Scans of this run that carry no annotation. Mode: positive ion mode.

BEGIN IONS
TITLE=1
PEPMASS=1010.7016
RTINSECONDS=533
254.2178 34
255.2242 15
256.2188 13
277.2246 12
282.2872 11
298.2461 17
684.6732 13
685.6733 15
989.7312 15
990.7397 17
1006.6795 28
1007.6871 15
1010.7009 999
END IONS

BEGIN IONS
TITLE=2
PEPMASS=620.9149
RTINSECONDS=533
233.1977 60
240.2760 110
269.9438 55
282.2965 66
289.9508 76
331.9627 97
351.9710 67
393.9804 197
413.9906 146
415.9846 141
456.0002 220
457.9978 67
476.0071 212
478.0012 374
479.0026 61
540.0195 999
541.0217 115
558.0294 249
END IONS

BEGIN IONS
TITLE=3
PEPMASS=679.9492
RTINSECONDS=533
147.0849 405
165.0943 468
233.1980 979
277.2401 627
280.2697 430
298.2753 613
407.2145 454
495.2708 603
536.5169 502
536.5555 999
537.5184 734
664.6473 762
END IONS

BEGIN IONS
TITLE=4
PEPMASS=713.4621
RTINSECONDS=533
311.2704 27
539.4969 33
601.8882 30
651.4418 31
682.4146 46
682.9296 54
683.4298 33
694.5958 188
695.6036 137
713.4640 999
END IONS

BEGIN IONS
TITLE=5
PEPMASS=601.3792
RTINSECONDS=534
121.0661 21
133.0905 10
147.0824 9
164.0111 10
233.1956 21
266.2923 28
267.1653 8
277.2232 22
278.2274 8
287.1528 10
308.3145 8
311.7052 8
407.2343 8
476.2809 8
598.4160 11
601.3793 999
END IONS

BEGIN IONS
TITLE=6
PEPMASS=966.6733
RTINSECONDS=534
254.2168 31
255.2217 16
277.2215 5
945.6884 14
946.6902 16
962.6497 9
963.6752 6
966.6732 999
END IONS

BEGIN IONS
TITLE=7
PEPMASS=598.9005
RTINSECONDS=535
121.0681 553
133.0911 462
191.1084 516
233.2007 765
266.2887 696
277.2218 999
407.2187 409
END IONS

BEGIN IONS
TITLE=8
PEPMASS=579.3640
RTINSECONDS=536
80.9523 10
121.0670 21
147.0818 8
159.1190 8
165.0943 16
177.1265 10
233.1957 17
277.2233 11
331.1816 10
407.2192 9
421.1878 8
451.2391 10
465.2240 9
579.3647 999
END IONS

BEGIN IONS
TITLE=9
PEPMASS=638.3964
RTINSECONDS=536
121.0699 25
165.0929 17
184.8930 25
233.1929 39
264.2738 27
277.2214 17
421.2437 13
451.2449 21
635.1642 27
636.1656 27
638.3984 999
END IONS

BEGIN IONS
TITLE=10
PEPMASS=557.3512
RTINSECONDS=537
121.0647 16
207.0370 13
223.0664 14
233.1962 14
277.2216 14
407.2145 17
509.2403 20
551.3443 12
557.3507 999
END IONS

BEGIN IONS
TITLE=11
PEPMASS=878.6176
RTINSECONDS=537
254.2192 24
255.2188 19
298.2451 9
857.6324 5
858.6422 11
878.6183 999
END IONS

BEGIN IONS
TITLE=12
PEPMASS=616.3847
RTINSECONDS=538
121.0681 31
233.1935 28
269.9436 23
277.2222 47
289.9476 30
331.9580 56
352.9528 22
393.9800 67
407.2104 30
411.9951 31
413.9901 37
415.9807 32
455.9978 53
476.0052 50
477.9995 89
540.0234 263
558.0206 45
616.3839 999
END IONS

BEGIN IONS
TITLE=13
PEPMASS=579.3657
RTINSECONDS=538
121.0674 135
133.0898 144
147.0831 85
233.1952 106
277.2273 177
579.3663 999
END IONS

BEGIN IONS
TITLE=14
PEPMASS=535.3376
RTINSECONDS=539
165.0951 32
184.8940 27
186.0896 22
242.8533 29
256.2722 37
267.0073 20
277.2260 30
282.2849 50
355.0804 25
397.3958 34
463.2727 25
495.3074 42
535.3367 999
END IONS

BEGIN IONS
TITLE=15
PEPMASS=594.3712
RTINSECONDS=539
233.1943 48
538.2964 22
594.3720 999
END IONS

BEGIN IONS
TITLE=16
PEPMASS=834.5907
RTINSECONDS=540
254.2157 11
255.2222 13
814.6140 6
834.5912 999
END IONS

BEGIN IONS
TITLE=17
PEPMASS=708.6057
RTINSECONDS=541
133.0885 42
147.0838 69
165.0989 59
233.1988 210
234.1982 33
240.2739 882
241.2773 155
277.2262 146
282.2968 999
283.2989 200
523.4870 75
524.4810 34
566.5711 59
567.5599 44
694.6003 84
695.5905 60
696.6118 69
708.6056 352
END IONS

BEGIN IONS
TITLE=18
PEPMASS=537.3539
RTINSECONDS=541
80.9512 17
142.0299 40
184.8950 21
256.2747 13
282.2877 70
299.3085 16
397.3959 17
495.3099 110
496.3234 40
497.3079 13
535.3383 113
535.8394 54
537.3537 999
END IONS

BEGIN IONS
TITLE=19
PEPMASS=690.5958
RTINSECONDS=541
233.1953 176
266.2888 846
267.2949 226
277.2221 141
305.2741 47
308.3132 999
309.3168 231
550.5353 152
551.5430 75
670.5751 48
678.6061 135
690.5950 211
END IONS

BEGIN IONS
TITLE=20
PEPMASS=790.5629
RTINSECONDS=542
254.2188 11
255.2184 7
790.5632 999
END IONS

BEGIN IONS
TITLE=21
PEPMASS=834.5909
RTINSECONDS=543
89.0625 13
184.0801 10
232.1368 10
254.2221 12
574.5266 12
694.5359 10
831.5858 13
832.5615 10
834.5897 999
END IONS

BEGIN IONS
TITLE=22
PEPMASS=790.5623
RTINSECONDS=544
164.9219 6
254.2202 14
487.2805 6
537.3501 6
787.5477 5
790.5642 999
END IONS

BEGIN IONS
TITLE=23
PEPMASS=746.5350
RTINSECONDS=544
240.2752 6
254.2167 7
282.2951 9
746.5355 999
END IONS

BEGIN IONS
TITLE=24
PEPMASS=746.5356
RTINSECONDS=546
240.2719 5
255.2227 6
282.2977 5
493.3268 6
746.5356 999
END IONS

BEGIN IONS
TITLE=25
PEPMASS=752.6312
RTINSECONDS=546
133.0901 74
142.9410 29
149.1364 24
164.9256 64
165.0933 24
184.8959 22
233.1951 75
240.2750 661
241.2776 142
242.2801 22
277.2218 122
282.2964 999
283.2988 233
694.5848 23
695.5972 22
749.5419 130
750.5430 31
752.6318 504
END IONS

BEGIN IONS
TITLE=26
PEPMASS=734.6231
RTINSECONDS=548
147.0850 78
163.1156 43
164.9234 142
165.0947 41
184.0788 34
233.1975 70
234.1979 36
259.2125 34
266.2906 825
267.2953 164
268.2985 37
277.2235 119
308.3130 999
309.3167 195
337.2657 35
355.2728 42
732.5349 98
734.6196 374
END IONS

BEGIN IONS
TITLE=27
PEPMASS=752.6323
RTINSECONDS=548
87.0470 35
133.0885 59
142.9441 40
147.0844 51
164.9269 48
177.1149 32
233.1948 88
234.2023 35
240.2747 775
241.2756 87
277.2224 71
278.2255 43
282.2968 999
283.3016 173
346.7980 42
694.5849 42
749.5492 55
752.6288 461
END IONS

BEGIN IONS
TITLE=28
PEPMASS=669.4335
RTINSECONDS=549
90.9795 20
135.1173 20
164.9254 40
264.2689 22
282.2974 21
355.2733 27
358.2927 22
669.4343 999
END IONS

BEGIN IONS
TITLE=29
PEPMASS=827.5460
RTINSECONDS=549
89.0619 13
164.9292 13
226.2612 27
268.2811 69
269.2855 27
340.3300 14
564.5507 35
565.5549 19
566.5652 146
567.5679 70
648.6428 9
651.6674 9
741.4683 29
742.4932 12
757.4968 9
824.6144 10
827.5469 999
END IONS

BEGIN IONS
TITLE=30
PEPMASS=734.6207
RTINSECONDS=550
147.0812 54
161.1345 72
164.9240 195
184.0776 53
233.1960 70
266.2915 804
267.2955 150
268.2937 51
277.2205 103
278.2254 57
304.2723 43
306.2812 44
308.3133 999
309.3152 188
355.2709 77
480.2916 43
732.5368 151
734.6189 438
END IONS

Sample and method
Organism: Homo sapiens
MS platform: maXis
Preparation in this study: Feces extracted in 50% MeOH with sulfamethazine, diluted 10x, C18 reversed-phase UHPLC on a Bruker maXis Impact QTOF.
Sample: method: C18 RP-UHPLC, Bruker maXis Impact; clinical group: HIV infection with opioid and methamphetamine addiction; extract: 50% methanol; material: feces; treatment: with buffer
Dataset: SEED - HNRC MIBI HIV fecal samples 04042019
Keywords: CMI, SEED, HIV, fecal, Human
Accession: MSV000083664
